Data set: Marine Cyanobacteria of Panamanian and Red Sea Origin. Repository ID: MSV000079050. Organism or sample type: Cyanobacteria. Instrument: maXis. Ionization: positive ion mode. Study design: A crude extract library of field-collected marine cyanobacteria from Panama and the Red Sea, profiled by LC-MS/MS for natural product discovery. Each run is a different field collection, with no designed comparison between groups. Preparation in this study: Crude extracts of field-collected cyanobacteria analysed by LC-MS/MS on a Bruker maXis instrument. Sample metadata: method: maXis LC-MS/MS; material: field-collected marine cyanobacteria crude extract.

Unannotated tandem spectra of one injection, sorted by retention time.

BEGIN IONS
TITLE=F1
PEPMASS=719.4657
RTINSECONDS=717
173.137 5
185.083 7
339.159 6
437.215 5
460.398 12
461.403 5
495.220 6
549.346 6
607.342 19
608.349 8
609.356 7
716.560 7
717.544 5
719.472 100
END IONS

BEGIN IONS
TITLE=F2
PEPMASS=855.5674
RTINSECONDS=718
314.179 17
332.183 19
341.223 19
342.172 15
387.226 19
421.255 16
471.239 15
516.332 18
606.394 17
637.305 16
691.430 19
693.356 15
853.545 15
855.571 100
END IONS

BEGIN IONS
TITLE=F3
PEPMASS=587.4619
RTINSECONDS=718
111.042 87
156.077 45
180.079 71
193.052 59
199.093 56
211.057 63
226.079 61
335.217 80
419.241 85
463.307 100
464.294 44
479.267 94
531.372 67
587.463 43
END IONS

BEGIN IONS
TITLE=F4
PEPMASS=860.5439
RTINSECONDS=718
296.168 12
315.177 15
342.173 12
360.182 22
378.192 15
415.174 20
471.240 19
527.302 21
631.479 14
749.425 16
800.522 26
802.545 12
858.532 32
860.548 100
END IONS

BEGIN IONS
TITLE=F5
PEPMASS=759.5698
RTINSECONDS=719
137.100 8
236.154 17
359.234 10
423.193 13
436.237 8
498.381 13
500.393 23
502.410 9
606.412 8
647.450 32
697.526 11
756.614 10
757.655 8
759.577 100
END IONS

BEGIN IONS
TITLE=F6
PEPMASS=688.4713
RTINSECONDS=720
187.075 10
189.089 8
205.087 14
223.095 10
233.082 20
251.092 74
252.095 10
269.102 39
325.165 9
516.330 17
628.454 18
631.417 15
686.461 21
688.478 100
END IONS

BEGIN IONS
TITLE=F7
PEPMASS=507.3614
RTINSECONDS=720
121.100 6
267.121 6
487.443 6
504.399 4
505.352 30
507.366 100
END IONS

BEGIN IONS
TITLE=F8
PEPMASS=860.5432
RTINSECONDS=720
314.180 17
332.188 20
360.177 13
517.310 12
678.598 12
696.620 13
740.515 16
800.537 15
801.537 17
802.542 14
856.556 20
857.555 15
858.534 24
860.551 100
END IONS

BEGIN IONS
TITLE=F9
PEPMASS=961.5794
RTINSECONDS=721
313.268 5
416.201 5
543.306 3
659.363 8
660.366 4
705.341 7
838.539 4
898.551 3
899.585 5
899.632 4
957.598 7
958.592 18
959.603 15
961.587 100
END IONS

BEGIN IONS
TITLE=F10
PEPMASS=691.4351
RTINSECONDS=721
187.074 9
205.087 11
233.081 18
251.092 47
252.095 8
269.103 20
516.328 10
519.295 12
628.455 17
629.460 8
631.418 10
688.476 72
689.480 47
691.442 100
END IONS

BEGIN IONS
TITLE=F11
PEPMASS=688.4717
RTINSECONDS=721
205.086 9
233.081 10
251.093 29
252.094 4
262.144 4
269.103 10
290.140 4
308.151 8
516.330 9
576.350 4
628.455 14
629.458 6
686.458 13
688.477 100
END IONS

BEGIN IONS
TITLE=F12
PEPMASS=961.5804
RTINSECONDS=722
313.276 4
314.280 3
380.184 4
399.204 3
416.215 6
659.362 17
660.367 7
705.348 5
899.593 6
900.596 5
957.621 5
958.589 22
959.600 30
961.587 100
END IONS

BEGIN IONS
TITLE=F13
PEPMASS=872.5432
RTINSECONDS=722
232.171 8
308.165 8
326.177 10
344.186 18
354.169 8
372.183 10
390.191 19
391.197 10
464.257 8
752.509 9
812.535 11
813.556 21
814.556 14
872.551 100
END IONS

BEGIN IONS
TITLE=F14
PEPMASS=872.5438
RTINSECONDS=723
308.171 6
326.175 17
344.184 16
354.176 7
372.183 16
390.193 12
391.191 10
605.416 6
700.398 8
752.518 8
760.438 6
812.525 13
813.547 14
872.549 100
END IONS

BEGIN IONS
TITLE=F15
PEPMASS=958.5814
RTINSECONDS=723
121.108 11
285.229 13
313.276 44
416.210 24
458.217 12
615.486 14
659.363 49
660.366 19
705.350 15
878.606 13
898.569 14
899.584 16
955.711 13
958.591 100
END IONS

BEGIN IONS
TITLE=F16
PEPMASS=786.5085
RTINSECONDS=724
272.160 6
300.160 12
318.166 10
328.153 7
346.164 29
347.167 8
364.172 9
554.345 8
674.395 7
705.536 7
726.496 6
727.515 19
728.531 7
786.513 100
END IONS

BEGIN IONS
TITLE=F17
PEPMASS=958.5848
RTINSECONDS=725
313.274 14
380.225 9
399.199 16
416.210 14
431.257 10
659.362 31
660.362 11
705.343 9
898.568 17
899.585 14
900.589 14
955.613 12
956.615 13
958.591 100
END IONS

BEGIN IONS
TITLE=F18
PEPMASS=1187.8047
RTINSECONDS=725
602.439 7
603.439 4
605.403 100
606.408 44
607.408 16
END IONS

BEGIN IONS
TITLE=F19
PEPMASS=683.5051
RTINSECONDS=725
218.156 28
225.075 39
244.131 32
251.092 31
288.125 29
306.129 33
308.153 46
364.215 29
402.195 30
514.315 39
516.324 41
519.365 100
574.351 32
628.452 51
END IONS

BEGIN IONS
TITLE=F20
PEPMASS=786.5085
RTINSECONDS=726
254.152 6
282.148 6
300.160 10
301.160 6
318.173 11
328.157 6
346.166 23
364.176 7
591.497 5
614.365 10
666.470 5
726.493 18
727.502 9
786.513 100
END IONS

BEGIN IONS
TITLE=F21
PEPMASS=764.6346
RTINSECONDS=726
300.164 13
305.146 19
346.161 12
364.167 21
420.236 13
421.251 16
498.378 15
500.391 36
501.401 16
502.404 20
705.546 25
760.583 14
762.622 25
764.637 100
END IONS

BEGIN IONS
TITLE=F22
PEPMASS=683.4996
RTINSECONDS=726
244.134 25
251.091 22
262.142 32
282.279 35
290.140 21
308.150 37
364.207 32
459.252 20
519.363 70
520.370 51
576.340 22
626.430 22
628.453 52
683.495 100
END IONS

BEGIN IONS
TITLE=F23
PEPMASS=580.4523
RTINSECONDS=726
151.076 27
161.061 43
207.066 36
225.076 100
236.131 27
264.126 70
265.128 23
280.115 27
281.138 44
282.137 22
299.147 33
337.201 36
338.192 28
411.274 48
END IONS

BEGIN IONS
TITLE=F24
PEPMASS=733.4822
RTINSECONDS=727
235.105 10
236.148 46
279.089 12
383.201 10
474.380 35
498.382 21
500.389 14
561.333 34
562.342 14
604.452 10
673.462 11
730.516 23
731.514 24
733.483 100
END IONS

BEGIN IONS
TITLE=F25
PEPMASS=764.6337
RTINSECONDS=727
236.150 22
254.151 15
300.161 22
346.164 20
364.176 29
420.238 37
421.252 22
498.379 18
500.397 57
501.396 23
502.402 26
532.364 22
762.624 33
764.637 100
END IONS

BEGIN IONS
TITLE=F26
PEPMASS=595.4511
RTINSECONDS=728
163.113 10
192.137 15
220.094 10
264.123 19
313.197 13
313.276 11
336.185 13
338.190 13
339.195 11
376.167 10
394.254 7
575.504 8
593.544 8
595.455 100
END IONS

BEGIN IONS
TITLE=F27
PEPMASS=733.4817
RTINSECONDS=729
236.146 18
279.082 12
449.218 13
474.379 20
498.379 11
500.398 11
502.411 7
561.340 25
562.340 9
621.360 9
674.466 7
730.516 20
731.519 11
733.487 100
END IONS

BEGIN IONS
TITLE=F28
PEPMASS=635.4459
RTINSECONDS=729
185.133 6
305.203 7
340.354 6
382.199 6
505.316 9
511.320 7
521.309 10
522.313 16
523.324 15
524.342 8
632.455 10
633.097 7
633.439 57
635.449 100
END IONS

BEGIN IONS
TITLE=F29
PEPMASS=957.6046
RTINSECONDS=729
173.047 7
267.207 6
334.183 6
339.288 12
355.280 7
398.198 6
619.529 10
701.378 9
702.385 6
839.554 7
877.620 6
899.585 5
955.609 5
957.614 100
END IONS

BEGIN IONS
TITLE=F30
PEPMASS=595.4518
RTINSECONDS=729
168.101 10
190.118 12
207.055 11
225.081 10
264.122 14
283.262 10
313.204 10
338.190 21
448.295 10
518.306 15
581.473 10
592.386 18
593.394 15
595.454 100
END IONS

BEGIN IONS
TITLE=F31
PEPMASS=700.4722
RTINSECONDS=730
228.138 4
256.134 9
274.144 10
292.154 5
302.137 8
320.149 29
321.154 7
416.202 5
528.329 16
529.332 5
588.349 7
640.456 19
641.461 6
700.478 100
END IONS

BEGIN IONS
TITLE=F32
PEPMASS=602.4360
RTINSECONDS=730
133.063 3
151.073 5
207.066 5
208.067 3
225.078 8
378.188 7
433.251 4
488.301 3
490.313 17
491.317 7
493.281 6
545.381 5
600.425 10
602.440 100
END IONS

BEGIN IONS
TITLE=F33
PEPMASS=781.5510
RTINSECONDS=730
254.155 13
272.163 18
282.149 20
300.158 44
318.170 41
328.154 19
346.166 100
364.177 15
420.236 17
592.381 15
614.367 27
726.490 53
727.498 12
781.553 16
END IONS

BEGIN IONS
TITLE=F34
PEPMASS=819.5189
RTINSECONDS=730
146.118 48
323.117 8
346.162 8
587.358 11
592.364 9
647.376 16
648.373 24
699.476 16
756.542 18
759.507 23
816.557 59
816.647 8
817.564 29
819.524 100
END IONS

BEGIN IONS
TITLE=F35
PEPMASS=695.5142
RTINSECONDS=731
228.135 40
246.150 17
256.132 36
274.144 26
292.155 23
302.140 51
320.148 100
376.209 15
416.207 18
506.348 28
528.329 39
640.456 41
692.456 15
692.513 20
END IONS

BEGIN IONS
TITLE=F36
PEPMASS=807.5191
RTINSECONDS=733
128.111 9
146.118 23
274.138 11
300.160 11
313.273 9
319.224 15
320.148 9
497.307 8
511.294 8
631.492 11
673.493 8
804.524 13
805.515 18
807.522 100
END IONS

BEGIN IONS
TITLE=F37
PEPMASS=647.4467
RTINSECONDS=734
233.181 4
243.124 3
311.073 4
335.211 4
346.271 4
423.205 6
535.321 17
536.326 8
633.354 4
643.574 4
644.604 3
645.488 8
645.560 3
647.448 100
END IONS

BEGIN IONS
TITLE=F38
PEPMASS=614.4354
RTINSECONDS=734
119.086 8
149.060 6
239.098 6
248.166 7
257.069 7
320.147 7
335.122 6
390.188 11
502.312 19
503.319 19
593.558 9
594.557 6
611.420 7
614.438 100
END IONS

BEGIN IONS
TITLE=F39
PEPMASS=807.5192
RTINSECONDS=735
217.099 11
375.253 10
388.244 9
511.289 16
519.352 15
552.285 13
566.559 11
584.560 11
586.579 10
631.489 15
681.416 18
805.516 30
805.606 16
807.524 100
END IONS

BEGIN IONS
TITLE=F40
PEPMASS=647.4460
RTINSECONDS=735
105.068 1
147.050 2
184.099 2
261.078 2
311.262 1
405.190 4
423.199 12
424.202 3
517.308 3
535.323 26
536.327 12
537.324 5
645.494 2
647.451 100
END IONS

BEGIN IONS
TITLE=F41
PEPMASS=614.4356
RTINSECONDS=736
122.095 2
239.083 1
316.119 3
372.178 3
373.231 1
390.188 7
391.188 2
446.249 1
502.315 19
503.315 7
504.315 2
559.386 1
612.403 1
614.439 100
END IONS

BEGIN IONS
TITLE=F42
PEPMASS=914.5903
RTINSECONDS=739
100.073 9
327.119 8
351.100 9
531.240 15
591.268 27
638.287 8
647.451 11
794.545 10
854.566 21
855.575 17
910.545 9
911.639 10
912.627 13
914.598 100
END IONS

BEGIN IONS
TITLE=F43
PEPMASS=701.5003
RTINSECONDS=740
256.131 8
274.146 13
302.138 9
320.147 13
375.186 7
431.253 7
459.318 23
460.318 9
461.308 7
488.298 9
589.378 14
590.386 7
698.592 7
701.504 100
END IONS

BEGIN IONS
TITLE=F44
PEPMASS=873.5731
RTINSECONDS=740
298.174 8
322.159 9
372.180 11
390.202 13
432.205 8
462.299 8
592.269 9
594.273 12
620.434 10
813.557 38
814.559 8
842.512 11
871.572 15
873.577 100
END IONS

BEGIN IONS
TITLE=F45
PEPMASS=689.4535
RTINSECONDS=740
184.072 10
204.137 20
263.125 16
283.279 12
309.129 19
406.258 10
462.324 11
577.336 12
578.334 11
579.082 9
686.473 16
687.457 12
687.517 13
689.460 100
END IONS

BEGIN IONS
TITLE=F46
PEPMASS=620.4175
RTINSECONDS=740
161.094 34
177.084 41
181.081 46
207.066 54
235.059 44
248.161 73
253.070 100
296.258 37
340.354 38
358.365 42
507.292 83
509.305 47
617.451 59
617.520 38
END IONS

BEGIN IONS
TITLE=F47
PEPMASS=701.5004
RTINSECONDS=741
256.132 17
274.144 9
302.140 11
320.150 14
321.149 8
431.255 9
459.321 23
460.318 11
488.301 11
528.331 11
589.386 16
590.391 8
698.584 10
701.505 100
END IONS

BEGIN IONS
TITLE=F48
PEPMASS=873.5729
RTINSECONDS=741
354.172 15
372.184 12
373.189 12
390.194 9
461.294 8
592.267 13
593.280 11
619.447 9
701.432 10
792.571 8
813.556 14
814.570 20
871.571 24
873.582 100
END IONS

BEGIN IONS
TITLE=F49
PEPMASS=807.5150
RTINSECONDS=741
146.119 19
217.104 11
247.096 11
293.101 12
311.114 20
328.146 11
548.336 12
577.294 12
631.492 11
691.442 10
745.487 15
747.497 14
805.509 58
807.523 100
END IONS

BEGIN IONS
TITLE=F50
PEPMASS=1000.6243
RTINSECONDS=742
190.158 8
377.254 8
592.239 7
648.451 7
828.487 9
829.487 13
881.583 9
940.617 13
941.628 9
942.664 16
943.637 9
944.662 12
997.681 8
1000.637 100
END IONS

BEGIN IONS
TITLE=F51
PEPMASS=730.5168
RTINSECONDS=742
236.154 15
251.092 18
279.086 41
297.096 26
449.217 18
561.341 65
621.360 19
673.467 68
674.469 49
726.620 20
727.448 15
728.501 19
728.631 18
730.523 100
END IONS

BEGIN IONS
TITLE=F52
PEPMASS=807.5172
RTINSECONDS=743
146.116 18
293.103 12
311.112 37
319.230 9
388.247 11
392.168 9
423.242 9
633.355 11
635.382 10
745.486 16
746.477 9
747.494 17
805.506 55
807.522 100
END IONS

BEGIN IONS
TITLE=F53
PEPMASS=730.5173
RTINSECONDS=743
236.150 20
279.086 34
297.097 22
449.216 36
474.373 21
561.337 63
562.341 27
621.361 26
673.461 88
674.463 30
726.622 25
727.633 41
728.508 37
730.522 100
END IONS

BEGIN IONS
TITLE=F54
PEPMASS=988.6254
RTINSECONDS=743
335.146 7
340.189 8
375.139 11
393.147 12
432.202 10
433.201 8
449.224 10
814.464 7
926.594 10
928.603 10
984.659 8
985.625 23
986.623 33
988.633 100
END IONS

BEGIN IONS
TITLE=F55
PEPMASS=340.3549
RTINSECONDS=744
102.087 4
114.092 6
123.121 6
149.138 6
176.949 10
256.261 5
303.304 4
321.320 4
327.194 9
338.197 6
338.341 18
340.358 100
END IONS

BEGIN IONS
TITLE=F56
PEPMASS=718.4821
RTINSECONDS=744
300.107 13
348.136 13
372.225 17
379.283 13
394.222 18
395.223 14
460.404 34
461.408 15
506.339 16
546.349 20
607.333 15
658.470 32
659.464 17
718.486 100
END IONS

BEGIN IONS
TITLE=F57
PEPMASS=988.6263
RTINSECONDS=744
375.137 6
393.150 6
396.171 6
402.192 6
432.197 13
449.219 6
450.203 7
821.560 6
928.623 18
929.617 7
930.617 7
985.633 16
986.616 18
988.627 100
END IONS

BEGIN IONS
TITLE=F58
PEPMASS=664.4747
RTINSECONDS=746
137.045 61
278.142 16
279.140 12
380.211 20
381.206 8
396.238 8
440.225 19
508.373 8
552.349 30
661.467 13
661.519 13
662.456 10
662.494 11
664.478 100
END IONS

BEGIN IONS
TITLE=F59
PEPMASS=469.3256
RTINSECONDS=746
100.077 10
111.076 8
263.134 8
305.246 7
459.959 8
466.530 8
469.327 100
END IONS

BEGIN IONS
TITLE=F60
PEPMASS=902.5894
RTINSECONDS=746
303.122 11
331.121 19
349.128 34
350.127 11
407.195 15
625.264 16
733.414 14
839.574 16
842.562 11
845.538 23
846.556 12
899.598 50
900.598 79
902.598 100
END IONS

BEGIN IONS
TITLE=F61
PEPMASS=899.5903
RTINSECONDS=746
315.185 17
349.127 20
406.186 17
592.275 16
624.254 16
651.411 18
790.465 15
839.573 31
840.576 21
842.570 23
896.598 15
897.518 23
897.639 18
899.593 100
END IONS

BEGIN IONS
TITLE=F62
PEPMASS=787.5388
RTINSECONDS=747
277.156 12
305.151 10
361.219 9
435.284 14
615.388 16
705.544 9
706.532 8
727.529 31
728.526 24
729.529 8
731.572 8
784.651 8
785.529 11
787.542 100
END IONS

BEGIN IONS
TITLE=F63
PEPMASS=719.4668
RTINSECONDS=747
116.073 6
239.095 8
267.086 6
321.145 5
348.142 6
435.207 8
460.401 7
590.408 6
607.355 13
608.355 10
609.362 12
659.378 6
716.526 9
719.473 100
END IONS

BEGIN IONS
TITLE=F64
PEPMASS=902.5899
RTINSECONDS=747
331.116 11
349.130 23
406.191 15
730.440 9
734.410 9
839.578 9
840.568 9
842.575 11
843.575 12
845.537 13
846.534 9
899.596 59
900.589 48
902.596 100
END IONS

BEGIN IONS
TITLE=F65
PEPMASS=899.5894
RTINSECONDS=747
303.167 12
331.161 12
349.128 21
370.171 11
406.188 21
607.256 14
728.431 15
787.466 16
839.579 27
841.564 13
842.581 17
843.588 12
897.596 14
899.598 100
END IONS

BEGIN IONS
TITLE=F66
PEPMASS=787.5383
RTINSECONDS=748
146.117 11
277.155 8
305.141 10
323.160 8
346.164 10
463.280 8
491.342 8
705.534 19
706.553 12
727.523 31
728.523 16
729.518 10
784.188 8
787.545 100
END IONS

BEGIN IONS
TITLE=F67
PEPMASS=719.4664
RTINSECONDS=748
267.087 9
279.157 7
320.152 7
347.154 6
380.322 8
460.398 12
551.286 8
607.339 14
608.337 6
609.360 6
659.442 7
717.535 8
717.571 7
719.470 100
END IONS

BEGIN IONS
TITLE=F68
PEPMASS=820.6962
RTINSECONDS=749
122.098 15
236.150 17
323.115 49
328.163 18
408.191 15
498.383 30
558.472 47
559.482 14
588.371 18
759.516 15
817.543 50
818.556 42
818.659 40
820.698 100
END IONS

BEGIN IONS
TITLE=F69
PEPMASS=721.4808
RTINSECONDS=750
221.082 12
236.150 12
267.087 23
268.092 11
283.078 9
285.101 12
348.140 11
460.403 14
474.384 15
549.338 12
609.364 11
719.470 100
719.633 10
721.486 89
END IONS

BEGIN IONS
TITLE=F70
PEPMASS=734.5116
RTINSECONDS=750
236.149 63
456.368 15
458.385 12
472.363 23
474.380 68
475.378 18
480.359 13
484.403 13
492.321 12
498.382 29
500.394 21
622.383 19
731.528 12
734.518 100
END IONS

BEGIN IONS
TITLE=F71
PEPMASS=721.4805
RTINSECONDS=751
203.068 7
221.082 9
236.147 9
249.074 8
267.087 31
285.096 10
348.141 11
460.402 7
474.378 12
607.342 9
609.374 9
661.462 15
719.471 59
721.486 100
END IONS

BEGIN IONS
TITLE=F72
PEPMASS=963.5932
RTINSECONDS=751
146.115 6
313.270 7
341.158 3
497.304 4
659.360 8
660.360 4
707.362 5
801.547 4
959.666 5
960.607 3
960.692 3
961.595 3
961.696 4
963.601 100
END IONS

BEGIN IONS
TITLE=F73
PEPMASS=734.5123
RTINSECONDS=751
236.150 32
380.308 7
456.366 17
472.359 12
474.378 57
475.384 15
480.367 7
482.381 10
492.328 8
498.377 20
500.398 12
502.409 9
622.394 20
734.518 100
END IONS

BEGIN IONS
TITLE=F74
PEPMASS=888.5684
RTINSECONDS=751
504.250 11
536.239 15
549.246 27
559.245 12
591.260 22
593.273 10
608.264 17
609.271 66
610.275 36
611.282 15
885.570 13
885.631 12
886.581 17
888.576 100
END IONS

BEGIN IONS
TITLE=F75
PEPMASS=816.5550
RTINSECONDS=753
259.095 25
277.108 20
305.101 36
323.112 49
324.119 15
558.471 15
647.375 20
753.541 13
756.540 16
759.495 32
760.508 13
813.560 62
814.554 77
816.558 100
END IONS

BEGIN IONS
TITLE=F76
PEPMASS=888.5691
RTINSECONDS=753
146.116 10
165.088 13
429.371 31
531.230 22
549.248 34
550.254 11
591.260 26
608.262 18
609.272 70
610.275 42
611.269 14
775.532 11
885.569 10
888.575 100
END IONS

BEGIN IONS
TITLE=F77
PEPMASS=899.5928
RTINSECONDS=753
285.111 29
342.167 47
349.129 53
404.173 26
406.186 80
407.189 25
607.250 42
608.288 24
839.566 27
840.557 29
842.569 63
843.585 37
897.629 25
899.597 100
END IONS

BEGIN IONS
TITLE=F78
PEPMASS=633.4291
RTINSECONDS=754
235.092 4
335.123 8
335.231 4
409.178 8
465.242 6
521.309 26
522.315 5
523.306 4
524.325 4
619.563 12
620.592 8
630.483 6
631.439 9
633.435 100
END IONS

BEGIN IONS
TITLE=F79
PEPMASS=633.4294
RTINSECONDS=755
245.225 9
264.156 4
371.211 7
409.184 13
411.203 5
465.263 7
521.310 31
522.312 16
523.332 9
601.557 12
618.575 4
631.447 7
631.461 10
633.434 100
END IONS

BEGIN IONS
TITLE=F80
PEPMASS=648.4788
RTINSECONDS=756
190.120 31
227.105 12
245.118 12
278.138 17
286.141 30
287.146 12
304.156 16
318.206 11
332.232 12
378.229 22
379.230 13
406.222 12
645.486 15
648.482 100
END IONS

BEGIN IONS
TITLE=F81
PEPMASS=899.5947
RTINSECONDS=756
331.111 35
364.175 37
406.189 66
563.220 33
619.289 41
730.280 31
790.456 33
838.597 31
839.592 34
840.568 43
842.578 84
896.628 30
897.620 62
899.600 100
END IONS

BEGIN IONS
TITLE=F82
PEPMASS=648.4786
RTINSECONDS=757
161.088 8
190.122 12
226.122 8
286.143 29
287.142 8
304.157 10
322.165 11
332.146 8
332.221 12
378.229 21
406.221 20
645.473 8
646.474 9
648.483 100
END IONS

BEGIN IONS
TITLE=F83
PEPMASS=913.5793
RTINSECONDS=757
351.109 4
400.172 4
418.186 4
591.256 5
592.262 5
631.330 8
685.384 8
723.487 4
751.532 5
803.513 4
855.589 8
856.590 6
911.580 6
913.585 100
END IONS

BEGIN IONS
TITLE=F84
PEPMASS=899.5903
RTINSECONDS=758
342.168 26
349.127 33
370.159 29
388.177 29
406.181 28
726.480 25
733.479 33
838.593 29
840.567 28
841.559 34
842.577 42
897.620 100
897.690 26
899.596 87
END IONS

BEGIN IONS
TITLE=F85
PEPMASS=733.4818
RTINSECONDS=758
235.096 6
236.149 7
279.086 10
280.089 4
449.215 3
474.380 7
498.378 3
561.337 4
618.397 4
621.361 9
673.468 8
730.526 5
731.528 4
733.487 100
END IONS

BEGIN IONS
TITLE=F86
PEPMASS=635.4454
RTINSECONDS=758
264.158 3
266.138 2
321.311 2
406.264 2
409.184 4
411.199 2
449.243 3
465.233 3
521.309 3
522.312 2
523.323 17
524.330 4
633.434 39
635.449 100
END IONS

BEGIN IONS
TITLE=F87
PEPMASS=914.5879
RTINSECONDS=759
321.142 5
378.196 4
400.172 5
418.189 8
591.261 6
592.265 5
631.331 6
685.379 9
751.529 5
854.583 5
855.594 9
869.551 6
911.628 6
914.593 100
END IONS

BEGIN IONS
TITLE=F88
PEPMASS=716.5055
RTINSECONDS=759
238.075 13
265.067 11
279.088 14
335.219 23
336.222 14
369.226 10
391.274 25
391.422 9
463.313 9
520.350 9
603.395 13
713.547 10
714.586 10
716.508 100
END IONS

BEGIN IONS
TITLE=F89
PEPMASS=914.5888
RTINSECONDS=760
122.095 4
326.176 5
354.167 7
360.182 5
372.178 5
378.183 6
400.178 9
418.185 9
419.186 6
592.279 4
854.578 8
855.586 6
912.652 6
914.597 100
END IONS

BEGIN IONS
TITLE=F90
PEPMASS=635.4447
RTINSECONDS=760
337.128 4
353.117 4
353.227 9
355.212 4
409.179 6
411.199 5
449.259 4
521.308 5
522.307 6
523.324 18
524.328 7
632.456 4
633.437 43
635.450 100
END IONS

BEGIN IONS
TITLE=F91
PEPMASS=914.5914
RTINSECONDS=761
332.184 5
354.167 8
360.182 8
372.179 9
378.190 7
400.174 10
418.184 16
591.261 5
854.573 14
855.585 11
856.588 9
857.593 5
911.643 6
914.596 100
END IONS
